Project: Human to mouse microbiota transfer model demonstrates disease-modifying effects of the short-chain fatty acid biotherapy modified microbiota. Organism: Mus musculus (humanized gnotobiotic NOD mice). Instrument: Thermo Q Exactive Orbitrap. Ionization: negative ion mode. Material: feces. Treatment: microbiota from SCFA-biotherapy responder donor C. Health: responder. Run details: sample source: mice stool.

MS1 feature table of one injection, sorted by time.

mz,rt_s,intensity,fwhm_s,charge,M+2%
209.0820,544,6.9e5,13,-,-
557.1408,544,6.7e5,21,-,-
184.0437,544,5.8e5,19,-,-
230.0291,544,3.2e5,16,-,-
304.1515,544,2.8e5,37,-,-
399.1410,544,2.7e5,24,-,-
322.0926,545,4.2e5,30,-,-
249.0876,545,2.8e5,19,-,-
261.1092,546,1.3e6,29,-,-
149.0815,546,2.9e5,15,-,-
247.0282,547,4.3e5,13,-,-
387.1399,547,3.0e5,57,-,-
328.1036,547,2.9e5,39,-,-
330.6158,548,1.1e6,21,2,-
207.0876,548,1.1e6,26,-,-
169.0506,548,1.0e6,44,-,-
130.0508,548,4.4e5,26,-,-
222.0779,548,4.0e5,24,-,-
270.0710,548,3.8e5,16,-,-
294.1462,548,3.3e5,22,-,-
249.0617,548,2.5e5,26,-,-
373.1332,548,2.4e5,6,-,-
486.2095,548,2.3e5,16,-,-
187.1087,549,2.0e6,23,-,-
262.0828,549,1.5e6,18,-,-
216.0597,549,3.0e5,16,-,-
153.0559,549,2.5e5,29,-,-
142.0509,550,1.0e6,63,-,-
151.0400,550,4.5e5,27,-,-
179.0351,550,3.6e5,73,-,-
256.1303,550,3.1e5,16,-,-
274.0584,550,2.7e5,10,-,-
292.5261,550,2.5e5,14,-,-
178.0872,550,2.5e5,14,-,-
234.0628,551,1.2e6,17,-,-
431.0971,551,6.4e5,11,1,-
219.7405,551,5.1e5,17,-,-
314.1233,551,4.3e5,29,-,-
284.0904,551,3.7e5,20,-,-
362.1363,551,2.3e5,8,-,-
